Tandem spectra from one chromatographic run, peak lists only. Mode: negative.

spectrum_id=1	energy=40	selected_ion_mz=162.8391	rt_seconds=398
162.8391 = 1000;
118.9928 = 183;
155.6114 = 34;
148.5310 = 30;
93.1697 = 30;
72.4758 = 27;
67.6145 = 26;
71.6762 = 25;
98.1512 = 25

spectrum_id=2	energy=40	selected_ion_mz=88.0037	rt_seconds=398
60.9925 = 1000;
88.0037 = 194;
74.2227 = 36;
54.5689 = 36;
60.4518 = 34

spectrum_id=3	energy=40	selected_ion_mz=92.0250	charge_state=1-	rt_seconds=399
65.0139 = 1000;
92.0250 = 128

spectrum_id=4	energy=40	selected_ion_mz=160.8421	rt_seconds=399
160.8422 = 1000;
73.0289 = 52;
83.0136 = 37;
71.0132 = 35;
89.0244 = 30;
59.0131 = 27;
103.9200 = 22;
144.1683 = 22;
75.8906 = 21

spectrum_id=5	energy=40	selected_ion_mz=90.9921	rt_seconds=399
65.0137 = 1000;
62.9967 = 927;
60.9924 = 535;
72.9928 = 407;
61.9961 = 388

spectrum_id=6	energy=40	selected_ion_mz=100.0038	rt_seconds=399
72.9925 = 1000;
100.0037 = 75

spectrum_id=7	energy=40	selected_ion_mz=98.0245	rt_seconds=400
78.9586 = 1000;
98.0245 = 198

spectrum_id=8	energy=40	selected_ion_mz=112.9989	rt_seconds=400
68.9952 = 1000

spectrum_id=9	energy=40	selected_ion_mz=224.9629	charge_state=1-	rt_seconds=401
88.9878 = 1000;
82.0295 = 237;
84.9904 = 181;
92.0835 = 123;
114.9986 = 101;
60.9925 = 96;
117.8813 = 92

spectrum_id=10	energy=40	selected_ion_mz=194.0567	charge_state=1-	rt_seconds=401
52.4423 = 1000;
125.4274 = 988;
78.8312 = 923;
97.1873 = 871;
62.6593 = 862;
104.8048 = 845

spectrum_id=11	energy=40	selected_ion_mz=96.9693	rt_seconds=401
78.9585 = 1000;
96.9691 = 146

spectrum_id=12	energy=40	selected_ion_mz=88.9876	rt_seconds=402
60.9924 = 1000;
88.9876 = 678

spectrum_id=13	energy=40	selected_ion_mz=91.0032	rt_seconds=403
60.9927 = 1000;
65.0137 = 692;
62.9965 = 522

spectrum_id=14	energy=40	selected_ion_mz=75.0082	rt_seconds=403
75.0083 = 1000;
72.9924 = 27

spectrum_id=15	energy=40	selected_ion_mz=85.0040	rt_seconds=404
85.0039 = 1000;
57.9927 = 52

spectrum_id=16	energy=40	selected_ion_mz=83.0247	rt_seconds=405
83.0247 = 1000;
68.0009 = 23

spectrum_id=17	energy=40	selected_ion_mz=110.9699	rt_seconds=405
68.0136 = 1000;
65.9978 = 543;
67.0183 = 454;
61.9879 = 345;
67.0296 = 250;
92.0849 = 225;
89.0446 = 209

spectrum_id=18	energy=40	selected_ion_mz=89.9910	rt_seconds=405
60.9924 = 1000;
89.9911 = 53;
61.9958 = 40

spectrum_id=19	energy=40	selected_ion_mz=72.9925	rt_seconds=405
72.9926 = 1000;
68.1849 = 13;
51.4092 = 13;
52.2558 = 12

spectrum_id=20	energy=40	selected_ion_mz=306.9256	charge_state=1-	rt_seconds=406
144.9458 = 1000;
90.9711 = 267;
216.9309 = 136

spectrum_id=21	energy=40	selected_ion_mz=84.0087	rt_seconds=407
68.0010 = 1000;
84.0087 = 821;
57.9925 = 601

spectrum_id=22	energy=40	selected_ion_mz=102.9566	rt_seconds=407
59.0131 = 1000;
74.9617 = 30;
92.0832 = 25;
75.0082 = 22

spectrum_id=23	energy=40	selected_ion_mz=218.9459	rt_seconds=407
124.0169 = 1000;
79.9571 = 546;
139.0401 = 328;
80.9648 = 127;
118.9665 = 124;
203.9740 = 117;
172.9407 = 47;
146.9617 = 45;
90.9711 = 22

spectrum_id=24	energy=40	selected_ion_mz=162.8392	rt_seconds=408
162.8390 = 1000;
118.9929 = 95;
92.0819 = 31

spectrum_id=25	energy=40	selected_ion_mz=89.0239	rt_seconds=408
60.9924 = 1000;
89.0242 = 45

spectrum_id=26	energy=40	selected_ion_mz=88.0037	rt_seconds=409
60.9925 = 1000;
88.0037 = 183;
83.4359 = 40;
61.4693 = 39;
52.4641 = 39;
75.8686 = 38

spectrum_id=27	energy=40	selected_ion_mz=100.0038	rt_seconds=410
72.9925 = 1000;
100.0038 = 106

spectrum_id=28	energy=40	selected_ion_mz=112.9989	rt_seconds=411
68.9952 = 1000

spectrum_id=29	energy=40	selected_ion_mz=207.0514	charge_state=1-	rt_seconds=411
118.9930 = 1000;
73.0291 = 943;
147.0446 = 727;
92.0857 = 629;
83.0139 = 610;
59.0133 = 522;
178.8615 = 470;
84.0227 = 384

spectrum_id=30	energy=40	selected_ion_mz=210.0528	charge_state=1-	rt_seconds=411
103.4005 = 1000;
179.0214 = 883;
76.5390 = 867;
91.0653 = 843;
52.3856 = 829;
83.2327 = 814;
138.9882 = 813;
160.6819 = 763

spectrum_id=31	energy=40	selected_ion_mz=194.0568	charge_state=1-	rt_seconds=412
92.0841 = 1000;
59.4368 = 975;
50.6531 = 940;
88.3591 = 927;
113.7395 = 922;
160.2076 = 906;
85.1792 = 872;
53.5813 = 818;
113.1145 = 813;
57.8032 = 767

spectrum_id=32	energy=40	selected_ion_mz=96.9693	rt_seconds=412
78.9585 = 1000;
96.9691 = 182

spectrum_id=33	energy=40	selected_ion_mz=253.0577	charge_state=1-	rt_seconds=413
72.9927 = 1000;
127.2685 = 247;
141.2644 = 234;
54.8806 = 214

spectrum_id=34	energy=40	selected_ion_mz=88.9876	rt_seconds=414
60.9924 = 1000;
88.9876 = 669

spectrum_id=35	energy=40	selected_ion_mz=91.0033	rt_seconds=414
65.0142 = 1000;
72.9928 = 775;
60.9928 = 617;
62.9970 = 601

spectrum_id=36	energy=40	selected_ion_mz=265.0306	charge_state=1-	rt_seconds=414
129.0556 = 1000;
72.9926 = 218;
184.6486 = 143;
53.2336 = 132;
81.7653 = 132;
132.7257 = 126;
79.4634 = 121;
115.7299 = 118;
97.2927 = 112;
78.4219 = 111

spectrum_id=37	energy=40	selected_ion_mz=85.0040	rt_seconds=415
85.0039 = 1000;
57.9928 = 51

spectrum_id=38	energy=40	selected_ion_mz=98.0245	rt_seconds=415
78.9585 = 1000;
98.0245 = 168

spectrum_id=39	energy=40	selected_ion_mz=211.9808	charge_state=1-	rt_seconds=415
72.9926 = 1000;
156.2741 = 210;
50.1610 = 208;
209.5591 = 198;
71.5869 = 198;
88.8499 = 196;
106.6657 = 196;
189.6683 = 192;
170.2159 = 187;
60.8492 = 176

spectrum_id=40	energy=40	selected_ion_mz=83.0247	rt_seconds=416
83.0247 = 1000;
68.0010 = 19

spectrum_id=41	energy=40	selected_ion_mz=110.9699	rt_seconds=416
68.0136 = 1000;
65.9982 = 300;
66.0343 = 219;
68.9984 = 166

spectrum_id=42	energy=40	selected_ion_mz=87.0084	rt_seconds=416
87.0084 = 1000;
51.0315 = 41;
78.0497 = 40

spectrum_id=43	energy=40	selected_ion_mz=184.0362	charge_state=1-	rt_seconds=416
146.0026 = 1000;
52.0210 = 909;
148.9870 = 821;
74.8601 = 787;
62.8072 = 785;
115.4996 = 755;
72.7000 = 735

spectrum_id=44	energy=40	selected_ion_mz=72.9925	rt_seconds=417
72.9926 = 1000;
53.1133 = 16

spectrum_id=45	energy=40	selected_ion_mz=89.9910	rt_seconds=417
60.9924 = 1000;
89.9911 = 54;
61.9959 = 45

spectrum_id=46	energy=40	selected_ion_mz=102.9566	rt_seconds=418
59.0131 = 1000;
74.9615 = 41;
75.0085 = 26;
92.0828 = 23

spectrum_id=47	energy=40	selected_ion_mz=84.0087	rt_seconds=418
68.0009 = 1000

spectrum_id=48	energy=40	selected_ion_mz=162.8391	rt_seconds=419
162.8391 = 1000;
118.9928 = 168;
106.8904 = 24;
136.0513 = 23;
111.8528 = 21;
72.9760 = 20

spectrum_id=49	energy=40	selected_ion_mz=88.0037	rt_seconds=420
60.9926 = 1000;
88.0037 = 226;
59.6257 = 40

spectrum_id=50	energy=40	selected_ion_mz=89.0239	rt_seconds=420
60.9924 = 1000;
89.0242 = 37

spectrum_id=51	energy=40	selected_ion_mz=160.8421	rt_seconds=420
160.8423 = 1000;
59.0132 = 53;
83.0138 = 39;
71.0135 = 36;
73.0289 = 36;
104.9866 = 29;
103.9903 = 27;
132.9638 = 22;
92.0852 = 21

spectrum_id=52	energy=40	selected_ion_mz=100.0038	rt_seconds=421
72.9925 = 1000;
100.0037 = 104

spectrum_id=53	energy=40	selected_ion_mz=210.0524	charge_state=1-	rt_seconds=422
62.5043 = 1000;
205.4131 = 973;
121.6597 = 920;
129.3849 = 840;
59.7912 = 835;
135.3557 = 806;
86.9849 = 774

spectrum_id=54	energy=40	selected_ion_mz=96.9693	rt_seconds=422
78.9585 = 1000;
96.9691 = 173

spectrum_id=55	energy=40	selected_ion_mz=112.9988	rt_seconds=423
68.9952 = 1000

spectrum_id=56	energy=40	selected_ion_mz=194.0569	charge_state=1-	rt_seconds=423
152.5969 = 1000;
71.1829 = 953;
54.3120 = 910

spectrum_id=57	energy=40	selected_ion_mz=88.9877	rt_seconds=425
60.9925 = 1000;
88.9876 = 638

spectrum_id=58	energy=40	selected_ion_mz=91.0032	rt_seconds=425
65.0139 = 1000;
52.9708 = 426

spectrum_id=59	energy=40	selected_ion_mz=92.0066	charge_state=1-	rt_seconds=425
65.0139 = 1000

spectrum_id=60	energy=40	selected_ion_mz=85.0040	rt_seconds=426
85.0039 = 1000;
57.9928 = 67

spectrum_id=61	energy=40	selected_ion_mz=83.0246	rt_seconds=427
83.0247 = 1000;
68.0009 = 22

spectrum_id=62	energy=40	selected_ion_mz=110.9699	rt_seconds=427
68.0138 = 1000;
65.9980 = 362;
61.9879 = 248

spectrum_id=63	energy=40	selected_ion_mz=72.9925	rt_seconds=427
72.9925 = 1000

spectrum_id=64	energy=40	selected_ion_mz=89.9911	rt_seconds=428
60.9924 = 1000;
89.9911 = 55;
61.9959 = 43

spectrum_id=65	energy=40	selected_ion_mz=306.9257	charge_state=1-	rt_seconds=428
144.9457 = 1000;
90.9713 = 249;
216.9303 = 150;
68.8979 = 24;
195.0202 = 21

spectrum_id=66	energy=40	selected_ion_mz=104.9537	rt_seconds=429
72.9931 = 1000;
76.9588 = 972;
54.0184 = 893

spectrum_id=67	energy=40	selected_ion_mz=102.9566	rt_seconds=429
59.0131 = 1000;
74.9615 = 61;
92.0839 = 57;
57.0340 = 51;
102.9561 = 29

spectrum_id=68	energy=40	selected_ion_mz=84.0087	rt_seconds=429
68.0010 = 1000;
57.9925 = 332

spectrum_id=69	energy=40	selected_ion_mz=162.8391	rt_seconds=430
162.8391 = 1000;
118.9928 = 144;
92.0831 = 59;
121.0519 = 31;
143.1461 = 26;
51.9105 = 24;
78.9742 = 24

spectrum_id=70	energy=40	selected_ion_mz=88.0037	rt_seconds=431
60.9924 = 1000;
88.0038 = 246;
52.9228 = 42

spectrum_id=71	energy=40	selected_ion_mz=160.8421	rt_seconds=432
160.8423 = 1000;
59.0133 = 36;
73.0289 = 34;
103.9205 = 32;
104.9861 = 31;
103.9813 = 23;
71.0138 = 21;
60.0646 = 20

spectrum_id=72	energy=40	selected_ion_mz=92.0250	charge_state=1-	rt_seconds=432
65.0139 = 1000;
92.0250 = 208

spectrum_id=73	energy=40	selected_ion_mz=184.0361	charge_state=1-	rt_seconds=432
146.2670 = 1000;
176.4890 = 920;
116.0627 = 915;
64.4694 = 884;
71.5406 = 755

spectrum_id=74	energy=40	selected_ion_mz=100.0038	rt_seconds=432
72.9925 = 1000;
100.0037 = 131

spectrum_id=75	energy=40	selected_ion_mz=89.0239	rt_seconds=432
60.9924 = 1000;
89.0242 = 81

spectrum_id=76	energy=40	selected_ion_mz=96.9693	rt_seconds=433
78.9585 = 1000;
96.9694 = 167

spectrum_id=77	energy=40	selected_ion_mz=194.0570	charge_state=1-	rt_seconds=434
92.0827 = 1000;
100.1446 = 656;
50.7306 = 641;
87.0634 = 617;
53.2112 = 599

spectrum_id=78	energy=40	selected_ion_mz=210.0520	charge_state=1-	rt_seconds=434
92.0855 = 1000;
75.0007 = 980;
194.2326 = 936;
67.8964 = 920;
145.9411 = 908;
128.0277 = 834;
114.8398 = 780

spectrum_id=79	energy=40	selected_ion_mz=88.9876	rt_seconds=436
60.9924 = 1000;
88.9876 = 608

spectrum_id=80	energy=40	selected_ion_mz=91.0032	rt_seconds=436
72.9924 = 1000;
61.1760 = 819

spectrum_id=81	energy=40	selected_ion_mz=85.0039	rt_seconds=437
85.0039 = 1000;
57.9927 = 56

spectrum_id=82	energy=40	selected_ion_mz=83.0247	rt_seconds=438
83.0247 = 1000;
68.0010 = 18

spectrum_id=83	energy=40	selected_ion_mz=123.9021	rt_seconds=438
123.9020 = 1000;
109.0042 = 118;
82.0411 = 33;
79.9567 = 24

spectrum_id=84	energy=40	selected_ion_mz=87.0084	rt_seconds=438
87.0083 = 1000;
56.9560 = 48;
74.2830 = 48;
55.4645 = 47;
74.4081 = 47

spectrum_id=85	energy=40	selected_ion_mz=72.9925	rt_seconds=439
72.9926 = 1000;
64.2767 = 33;
53.2733 = 31

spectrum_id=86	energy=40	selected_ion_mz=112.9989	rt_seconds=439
68.9952 = 1000;
84.9905 = 21

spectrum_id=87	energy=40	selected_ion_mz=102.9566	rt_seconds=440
59.0132 = 1000;
74.9614 = 47;
75.0080 = 38;
57.0338 = 28

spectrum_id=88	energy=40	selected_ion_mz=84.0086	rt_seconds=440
53.0728 = 1000;
72.9927 = 871;
79.0995 = 826

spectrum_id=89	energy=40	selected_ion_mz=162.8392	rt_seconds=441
162.8391 = 1000;
118.9924 = 151;
92.0855 = 48;
94.9809 = 34

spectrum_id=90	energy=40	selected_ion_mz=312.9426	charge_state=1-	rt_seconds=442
110.9700 = 1000;
88.9878 = 621;
93.0347 = 189;
237.8835 = 160;
92.0832 = 157;
109.0122 = 156

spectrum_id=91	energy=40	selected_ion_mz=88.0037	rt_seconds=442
60.9924 = 1000;
88.0037 = 271

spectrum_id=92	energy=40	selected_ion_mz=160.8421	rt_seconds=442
160.8423 = 1000;
73.0291 = 41;
71.0132 = 32;
92.0815 = 30;
59.0133 = 29;
83.0135 = 28;
83.0082 = 22;
104.9865 = 19;
64.8827 = 19;
65.0137 = 17

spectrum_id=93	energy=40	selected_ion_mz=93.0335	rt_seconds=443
65.0139 = 1000;
65.9979 = 338;
93.0343 = 333;
66.0173 = 144

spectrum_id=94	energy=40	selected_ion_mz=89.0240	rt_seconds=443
60.9924 = 1000;
89.0242 = 93

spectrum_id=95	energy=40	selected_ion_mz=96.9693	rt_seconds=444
78.9585 = 1000;
96.9691 = 173;
79.9566 = 25

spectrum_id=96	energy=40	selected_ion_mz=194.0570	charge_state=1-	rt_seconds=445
109.9315 = 1000;
136.1470 = 990;
141.8395 = 928;
51.9031 = 864

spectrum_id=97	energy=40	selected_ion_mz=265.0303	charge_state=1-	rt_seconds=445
129.0560 = 1000;
68.9950 = 138;
197.0430 = 130;
112.9857 = 67;
72.9925 = 55;
92.0833 = 43;
171.0437 = 42;
92.9198 = 39;
115.9551 = 38;
131.0606 = 37

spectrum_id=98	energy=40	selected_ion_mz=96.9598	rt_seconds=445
96.9599 = 1000;
78.9585 = 510;
79.9569 = 44

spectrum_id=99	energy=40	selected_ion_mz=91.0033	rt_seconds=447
56.8368 = 1000;
52.0929 = 999

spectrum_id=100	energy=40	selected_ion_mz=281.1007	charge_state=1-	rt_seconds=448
129.0556 = 1000;
244.6757 = 85;
83.6476 = 71;
198.5791 = 71;
249.8418 = 70;
50.0816 = 69

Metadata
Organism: Canis lupus familiaris
Mass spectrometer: Thermo Q Exactive Orbitrap
This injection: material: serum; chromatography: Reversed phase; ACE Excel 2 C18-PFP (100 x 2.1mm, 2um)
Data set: Canine Diabetes - Preliminary Evaluation of Testing Methods
